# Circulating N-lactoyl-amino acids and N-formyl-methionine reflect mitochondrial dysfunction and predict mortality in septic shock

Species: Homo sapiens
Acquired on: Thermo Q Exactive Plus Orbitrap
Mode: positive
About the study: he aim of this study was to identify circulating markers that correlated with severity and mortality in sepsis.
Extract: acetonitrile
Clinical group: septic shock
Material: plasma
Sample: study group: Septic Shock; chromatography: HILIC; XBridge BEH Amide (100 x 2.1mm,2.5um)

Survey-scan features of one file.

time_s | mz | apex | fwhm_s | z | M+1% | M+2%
84 | 124.087 | 1.3e8 | 5 | - | - | -
84 | 99.055 | 6.2e6 | 5 | - | - | -
84 | 83.060 | 2.4e6 | 5 | - | - | -
86 | 102.128 | 3.3e7 | 5 | - | - | -
86 | 88.076 | 2.3e6 | 5 | - | - | -
87 | 384.082 | 6.4e7 | 3 | 1 | 17 | 4
87 | 372.159 | 9.6e6 | 3 | 1 | 20 | 30
87 | 81.034 | 6.6e6 | 5 | - | - | -
87 | 312.983 | 6.1e6 | 3 | - | - | -
87 | 107.070 | 6.0e6 | 3 | - | - | -
87 | 585.270 | 5.0e6 | 5 | - | - | -
87 | 180.159 | 5.0e6 | 3 | - | - | -
87 | 200.038 | 4.8e6 | 3 | - | - | -
87 | 164.136 | 3.8e6 | 3 | - | - | -
87 | 326.085 | 2.7e6 | 3 | - | - | -
87 | 208.191 | 2.4e6 | 3 | - | - | -
87 | 144.982 | 2.4e6 | 6 | - | - | -
87 | 314.979 | 2.3e6 | 3 | - | - | -
87 | 279.232 | 2.0e6 | 3 | - | - | -
87 | 152.071 | 1.6e6 | 12 | - | - | -
88 | 232.027 | 6.7e6 | 5 | - | - | -
88 | 581.239 | 1.8e6 | 5 | 1 | 41 | -
89 | 806.569 | 1.0e8 | 6 | 1 | 50 | -
89 | 808.583 | 5.1e7 | 6 | 1 | 44 | -
89 | 834.599 | 2.0e7 | 5 | 1 | 51 | 28
89 | 794.605 | 1.8e7 | 6 | 1 | 51 | 27
89 | 766.574 | 1.4e7 | 6 | 1 | 47 | -
89 | 792.589 | 8.3e6 | 6 | 1 | 47 | -
89 | 832.584 | 7.1e6 | 5 | 1 | 54 | -
89 | 89.617 | 5.8e6 | 5 | - | - | -
89 | 818.605 | 4.7e6 | 5 | 1 | 49 | -
89 | 820.620 | 3.8e6 | 6 | 1 | 49 | -
89 | 790.574 | 3.1e6 | 5 | 1 | 54 | -
89 | 822.635 | 2.0e6 | 6 | 1 | 43 | 23
89 | 804.553 | 1.8e6 | 6 | 1 | 45 | -
89 | 830.568 | 1.6e6 | 5 | 1 | 50 | -
90 | 782.570 | 2.1e8 | 6 | 1 | 48 | 27
90 | 810.600 | 5.9e7 | 6 | 1 | 49 | 17
90 | 780.553 | 1.6e7 | 6 | 1 | 50 | -
90 | 86.950 | 1.2e7 | 5 | - | - | -
90 | 768.589 | 1.2e7 | 7 | 1 | 46 | 20
90 | 87.062 | 5.6e6 | 5 | - | - | -
90 | 796.583 | 2.5e6 | 7 | 1 | 51 | 20
90 | 89.841 | 1.9e6 | 5 | - | - | -
90 | 87.398 | 1.7e6 | 5 | - | - | -
91 | 84.507 | 3.1e6 | 5 | 1 | 6 | -
91 | 361.201 | 2.7e6 | 6 | 1 | 25 | -
91 | 742.574 | 2.0e6 | 8 | 1 | 51 | -
91 | 87.174 | 2.0e6 | 8 | - | - | -
92 | 84.282 | 3.2e6 | 6 | - | - | -
94 | 758.570 | 3.3e8 | 8 | 1 | 47 | -
94 | 786.600 | 5.3e7 | 9 | 1 | 48 | 20
94 | 756.554 | 1.0e7 | 8 | 1 | 48 | -
94 | 732.553 | 6.4e6 | 7 | 1 | 43 | -
94 | 772.584 | 3.3e6 | 9 | 1 | 43 | -
94 | 744.589 | 2.6e6 | 9 | 1 | 41 | -
94 | 744.553 | 2.5e6 | 7 | 1 | 52 | -
94 | 364.130 | 2.1e6 | 7 | 1 | 24 | -
94 | 768.553 | 1.7e6 | 8 | 1 | 46 | -
94 | 730.539 | 1.6e6 | 6 | 1 | 49 | -
94 | 764.522 | 1.6e6 | 8 | 1 | 57 | -
95 | 760.583 | 1.3e8 | 8 | 1 | 38 | 10
95 | 84.284 | 1.8e7 | 6 | - | - | -
95 | 156.102 | 3.9e6 | 9 | 1 | 10 | -
95 | 734.568 | 3.1e6 | 7 | 1 | 47 | 11
95 | 74.096 | 3.0e6 | 27 | - | - | -
95 | 716.522 | 1.5e6 | 6 | 1 | 33 | -
95 | 746.604 | 1.5e6 | 8 | 1 | 39 | -
96 | 774.563 | 2.7e6 | 5 | 1 | 47 | -
96 | 758.626 | 2.0e6 | 9 | - | - | -
96 | 195.088 | 1.6e6 | 6 | - | - | -
97 | 703.574 | 2.1e7 | 5 | 1 | 45 | 12
97 | 701.559 | 1.8e7 | 5 | 1 | 41 | -
97 | 403.361 | 1.7e7 | 5 | - | - | -
97 | 426.357 | 7.0e6 | 5 | - | - | -
97 | 729.590 | 6.4e6 | 5 | - | - | -
97 | 114.091 | 5.6e6 | 7 | 1 | 8 | -
97 | 424.342 | 4.9e6 | 5 | - | - | -
97 | 675.543 | 4.4e6 | 5 | 1 | 41 | 8
97 | 811.665 | 2.6e6 | 5 | 1 | 47 | -
97 | 184.073 | 2.6e6 | 16 | 1 | 5 | -
97 | 689.559 | 1.9e6 | 5 | 1 | 39 | -
97 | 372.311 | 1.6e6 | 5 | - | - | -
98 | 381.367 | 2.2e7 | 5 | 1 | 20 | 3
98 | 370.295 | 4.7e6 | 6 | 1 | 23 | -
98 | 480.345 | 2.9e6 | 6 | 1 | 33 | -
99 | 524.371 | 5.2e7 | 5 | 1 | 27 | 5
99 | 568.339 | 8.5e6 | 5 | 1 | 37 | -
99 | 583.255 | 3.7e6 | 6 | 1 | 36 | 9
99 | 299.139 | 3.5e6 | 5 | 1 | 23 | -
99 | 570.356 | 1.6e6 | 6 | 1 | 39 | -
101 | 522.355 | 9.6e7 | 5 | 1 | 28 | -
101 | 544.340 | 3.9e7 | 5 | 1 | 31 | -
101 | 368.279 | 5.4e6 | 5 | 1 | 22 | -
101 | 546.356 | 5.1e6 | 6 | 1 | 29 | -
101 | 510.355 | 3.3e6 | 6 | 1 | 25 | -
102 | 496.340 | 2.3e8 | 6 | 1 | 26 | 5
102 | 520.340 | 8.8e7 | 5 | 1 | 28 | -
102 | 526.292 | 4.0e6 | 6 | 1 | 27 | -
102 | 344.279 | 2.8e6 | 5 | - | - | -
102 | 542.323 | 2.3e6 | 5 | 1 | 34 | -
102 | 991.672 | 1.7e6 | 5 | 1 | 52 | -
103 | 502.292 | 4.3e6 | 6 | 1 | 29 | -
103 | 518.322 | 2.9e6 | 7 | 1 | 24 | -
103 | 342.264 | 2.9e6 | 6 | 1 | 22 | -
103 | 482.324 | 2.9e6 | 6 | 1 | 26 | -
104 | 494.324 | 4.0e6 | 6 | 1 | 26 | -
104 | 480.309 | 2.9e6 | 6 | 1 | 23 | -
104 | 482.360 | 1.8e6 | 6 | 1 | 24 | -
105 | 478.293 | 4.2e6 | 7 | 1 | 29 | -
105 | 454.292 | 2.3e6 | 6 | 1 | 26 | -
105 | 158.118 | 1.8e6 | 14 | - | - | -
108 | 100.076 | 5.6e6 | 5 | 1 | 7 | -
108 | 216.069 | 2.9e6 | 13 | - | - | -
109 | 363.216 | 2.1e6 | 8 | 1 | 25 | 4
110 | 181.072 | 1.6e6 | 12 | 1 | 8 | -
111 | 381.367 | 5.9e6 | 9 | 1 | 21 | -
114 | 245.070 | 5.9e7 | 13 | 1 | 9 | 5
115 | 143.081 | 3.3e6 | 4 | - | - | -
116 | 123.055 | 1.8e6 | 11 | 1 | 7 | -
121 | 143.082 | 2.2e7 | 12 | 1 | 7 | 1
121 | 188.139 | 2.6e6 | 12 | 1 | 9 | -
122 | 201.135 | 2.1e6 | 12 | 1 | 9 | -
124 | 185.128 | 2.9e7 | 13 | 1 | 10 | -
124 | 126.091 | 2.1e6 | 13 | 1 | 8 | -
125 | 299.139 | 3.0e6 | 14 | 1 | 17 | 2
126 | 243.055 | 4.1e6 | 33 | 1 | 8 | 5
126 | 212.118 | 2.1e6 | 19 | - | - | -
130 | 428.069 | 4.8e6 | 19 | 1 | 17 | 8
130 | 393.227 | 2.0e6 | 19 | 1 | 23 | -
131 | 373.205 | 2.2e6 | 31 | - | - | -
131 | 307.201 | 1.9e6 | 16 | 1 | 18 | -
132 | 568.339 | 2.0e6 | 26 | 1 | 34 | -
135 | 524.371 | 1.2e7 | 28 | 1 | 29 | 5
135 | 544.339 | 9.4e6 | 28 | 1 | 30 | -
135 | 136.039 | 1.6e6 | 3 | - | - | -
136 | 496.340 | 7.7e7 | 26 | 1 | 27 | 5
136 | 153.066 | 3.9e7 | 16 | 1 | 8 | -
136 | 520.340 | 2.9e7 | 26 | 1 | 28 | -
136 | 522.356 | 2.2e7 | 27 | 1 | 27 | -
136 | 494.324 | 1.8e6 | 24 | 1 | 29 | -
136 | 353.159 | 1.7e6 | 25 | - | - | -
137 | 362.151 | 2.2e8 | 14 | 1 | 19 | 2
137 | 372.201 | 1.2e7 | 31 | - | - | -
137 | 723.294 | 5.4e6 | 12 | 1 | 40 | 10
137 | 316.248 | 5.3e6 | 28 | 1 | 19 | 3
137 | 518.322 | 2.8e6 | 30 | 1 | 27 | -
137 | 502.292 | 1.7e6 | 26 | 1 | 30 | -
138 | 420.204 | 7.4e6 | 14 | - | - | -
138 | 136.039 | 3.1e6 | 8 | 1 | 8 | -
140 | 183.113 | 2.6e6 | 13 | 1 | 9 | -
143 | 421.207 | 1.6e6 | 14 | - | - | -
145 | 314.232 | 1.4e7 | 26 | - | - | -
145 | 388.196 | 9.9e6 | 16 | 1 | 19 | 3
145 | 177.127 | 6.6e6 | 23 | - | - | -
145 | 371.170 | 2.9e6 | 23 | - | - | -
145 | 478.293 | 1.7e6 | 26 | 1 | 26 | -
146 | 393.152 | 4.8e6 | 15 | 1 | 17 | 3
150 | 315.236 | 2.5e6 | 26 | - | - | -
153 | 312.217 | 2.5e6 | 24 | - | - | -
156 | 121.072 | 6.2e6 | 11 | 1 | 2 | 1
166 | 310.201 | 1.4e7 | 25 | 1 | 18 | 2
168 | 291.236 | 1.7e7 | 20 | 1 | 16 | 1
168 | 288.217 | 6.4e6 | 22 | 1 | 16 | 1
168 | 128.082 | 2.5e6 | 10 | 1 | 5 | -
173 | 137.032 | 1.9e6 | 10 | 1 | 5 | -
174 | 115.050 | 2.7e6 | 10 | 1 | 4 | -
181 | 151.062 | 3.4e6 | 11 | 1 | 6 | -
181 | 305.086 | 2.1e6 | 11 | 1 | 11 | -
181 | 154.061 | 1.9e6 | 11 | 1 | 6 | -
181 | 308.085 | 1.9e6 | 11 | 1 | 13 | 1
181 | 283.104 | 1.7e6 | 11 | 1 | 13 | -
181 | 583.255 | 1.6e6 | 17 | 1 | 34 | 7
187 | 159.028 | 8.6e6 | 6 | 1 | 5 | -
188 | 137.046 | 4.6e7 | 7 | 1 | 5 | -
188 | 286.201 | 4.1e7 | 13 | 1 | 16 | 1
189 | 247.144 | 1.3e7 | 12 | 1 | 16 | 1
189 | 188.071 | 1.7e6 | 12 | 1 | 10 | -
191 | 250.105 | 1.2e7 | 6 | 1 | 10 | -
191 | 209.117 | 1.5e6 | 26 | - | - | -
193 | 136.048 | 9.7e6 | 8 | 1 | 5 | -
193 | 114.062 | 9.3e6 | 6 | - | - | -
193 | 114.106 | 2.6e6 | 7 | - | - | -
193 | 284.185 | 2.2e6 | 8 | 1 | 15 | -
194 | 227.125 | 2.6e8 | 10 | 1 | 9 | -
194 | 115.063 | 1.6e7 | 13 | 1 | 5 | -
194 | 249.107 | 4.4e6 | 7 | 1 | 7 | -
194 | 100.076 | 1.9e6 | 12 | - | - | -
195 | 114.066 | 1.4e9 | 13 | 1 | 0 | -
195 | 115.069 | 6.6e7 | 13 | 1 | 5 | -
195 | 228.122 | 5.7e6 | 10 | 1 | 5 | -
198 | 385.149 | 1.6e6 | 22 | 1 | 22 | -
199 | 114.063 | 8.9e6 | 8 | 1 | 5 | -
199 | 114.071 | 5.6e6 | 13 | 1 | 6 | 20
199 | 114.073 | 2.7e6 | 6 | 1 | 11 | 42
199 | 114.026 | 2.3e6 | 10 | - | - | -
199 | 114.058 | 2.0e6 | 5 | - | - | -
200 | 114.074 | 2.0e6 | 9 | - | - | -
200 | 114.053 | 1.9e6 | 7 | - | - | -
202 | 114.069 | 1.2e7 | 13 | - | - | -
